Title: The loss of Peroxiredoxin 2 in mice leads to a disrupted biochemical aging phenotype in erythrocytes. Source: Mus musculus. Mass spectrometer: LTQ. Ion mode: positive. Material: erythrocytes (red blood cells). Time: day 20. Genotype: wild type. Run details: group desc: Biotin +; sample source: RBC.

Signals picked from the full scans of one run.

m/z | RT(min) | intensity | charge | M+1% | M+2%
306.2 | 5.66 | 3.1e4 | - | - | -
751.4 | 5.66 | 1.9e4 | - | - | -
728.9 | 5.66 | 1.8e4 | - | - | -
904.6 | 5.66 | 1.5e4 | - | - | -
852.8 | 5.66 | 1.4e4 | - | - | -
233.1 | 5.66 | 1.2e4 | - | - | -
887.6 | 5.66 | 1.1e4 | - | - | -
598.4 | 5.66 | 1.1e4 | - | - | -
764.4 | 5.66 | 4.1e4 | - | - | -
313.1 | 5.66 | 3.7e4 | - | - | -
744.0 | 5.66 | 3.6e4 | - | - | -
817.4 | 5.66 | 2.6e4 | - | - | -
224.2 | 5.66 | 2.4e4 | - | - | -
497.5 | 5.66 | 2.3e4 | - | - | -
468.2 | 5.66 | 2.3e4 | - | - | -
328.4 | 5.66 | 1.9e4 | - | - | -
214.2 | 5.66 | 1.7e4 | - | - | -
738.4 | 5.66 | 1.5e4 | - | - | -
235.1 | 5.66 | 1.5e4 | - | - | -
554.4 | 5.66 | 1.4e4 | - | - | -
674.5 | 5.66 | 1.4e4 | - | - | -
289.3 | 5.66 | 1.3e4 | - | - | -
699.8 | 5.66 | 1.3e4 | - | - | -
826.5 | 5.67 | 3.8e4 | - | - | -
767.7 | 5.67 | 3.4e4 | - | - | -
410.1 | 5.67 | 3.3e4 | - | - | -
278.3 | 5.67 | 3.2e4 | - | - | -
678.4 | 5.67 | 2.7e4 | - | - | -
630.1 | 5.67 | 2.2e4 | - | - | -
722.2 | 5.67 | 2.2e4 | - | - | -
259.2 | 5.67 | 1.9e4 | - | - | -
268.2 | 5.67 | 1.8e4 | - | - | -
316.2 | 5.67 | 1.7e4 | - | - | -
252.1 | 5.67 | 1.4e4 | - | - | -
260.1 | 5.67 | 1.4e4 | - | - | -
329.4 | 5.68 | 6.7e4 | - | - | -
282.2 | 5.68 | 4.6e4 | - | - | -
175.0 | 5.68 | 4.3e4 | - | - | -
327.3 | 5.68 | 3.2e4 | - | - | -
434.3 | 5.68 | 2.7e4 | - | - | -
487.3 | 5.68 | 2.7e4 | - | - | -
455.2 | 5.68 | 2.7e4 | - | - | -
341.3 | 5.68 | 2.7e4 | - | - | -
304.4 | 5.68 | 2.6e4 | - | - | -
558.3 | 5.68 | 2.6e4 | - | - | -
302.3 | 5.68 | 2.6e4 | - | - | -
367.5 | 5.68 | 2.4e4 | - | - | -
283.2 | 5.68 | 2.4e4 | - | - | -
510.3 | 5.68 | 2.4e4 | - | - | -
335.4 | 5.68 | 2.4e4 | - | - | -
233.4 | 5.68 | 2.3e4 | - | - | -
315.3 | 5.68 | 2.2e4 | - | - | -
381.3 | 5.68 | 2.1e4 | - | - | -
342.2 | 5.68 | 2.1e4 | - | - | -
345.2 | 5.68 | 2.1e4 | - | - | -
372.3 | 5.68 | 2.0e4 | - | - | -
299.1 | 5.68 | 2.0e4 | - | - | -
447.3 | 5.68 | 1.9e4 | - | - | -
308.1 | 5.68 | 1.9e4 | - | - | -
309.2 | 5.68 | 1.7e4 | - | - | -
466.5 | 5.68 | 1.6e4 | - | - | -
741.4 | 5.68 | 1.5e4 | - | - | -
262.2 | 5.68 | 1.5e4 | - | - | -
623.6 | 5.68 | 1.5e4 | - | - | -
690.6 | 5.68 | 1.4e4 | - | - | -
542.3 | 5.68 | 1.4e4 | - | - | -
527.4 | 5.68 | 1.2e4 | - | - | -
863.3 | 5.68 | 1.2e4 | - | - | -
696.3 | 5.68 | 1.2e4 | - | - | -
648.3 | 5.68 | 1.2e4 | - | - | -
276.2 | 5.68 | 1.1e4 | - | - | -
356.2 | 5.69 | 9.2e4 | 1 | 30 | -
307.1 | 5.69 | 4.4e4 | - | - | -
361.3 | 5.69 | 3.5e4 | - | - | -
390.5 | 5.69 | 3.3e4 | - | - | -
502.0 | 5.69 | 3.2e4 | - | - | -
850.8 | 5.69 | 2.9e4 | - | - | -
914.2 | 5.69 | 2.5e4 | - | - | -
301.2 | 5.69 | 2.4e4 | - | - | -
875.6 | 5.69 | 2.2e4 | - | - | -
311.3 | 5.69 | 2.1e4 | - | - | -
720.2 | 5.69 | 2.0e4 | - | - | -
299.3 | 5.69 | 2.0e4 | - | - | -
242.2 | 5.69 | 2.0e4 | - | - | -
770.5 | 5.69 | 2.0e4 | - | - | -
344.2 | 5.69 | 2.0e4 | - | - | -
322.3 | 5.69 | 2.0e4 | - | - | -
778.2 | 5.69 | 2.0e4 | 1 | 80 | -
721.7 | 5.69 | 1.8e4 | - | - | -
717.8 | 5.69 | 1.8e4 | - | - | -
134.1 | 5.69 | 1.6e4 | - | - | -
532.6 | 5.69 | 1.5e4 | - | - | -
858.4 | 5.69 | 1.5e4 | - | - | -
379.3 | 5.69 | 1.4e4 | - | - | -
642.5 | 5.69 | 1.4e4 | - | - | -
519.4 | 5.69 | 1.3e4 | - | - | -
613.6 | 5.69 | 1.2e4 | - | - | -
877.8 | 5.69 | 1.2e4 | - | - | -
788.6 | 5.69 | 1.1e4 | - | - | -
250.1 | 5.69 | 1.1e4 | - | - | -
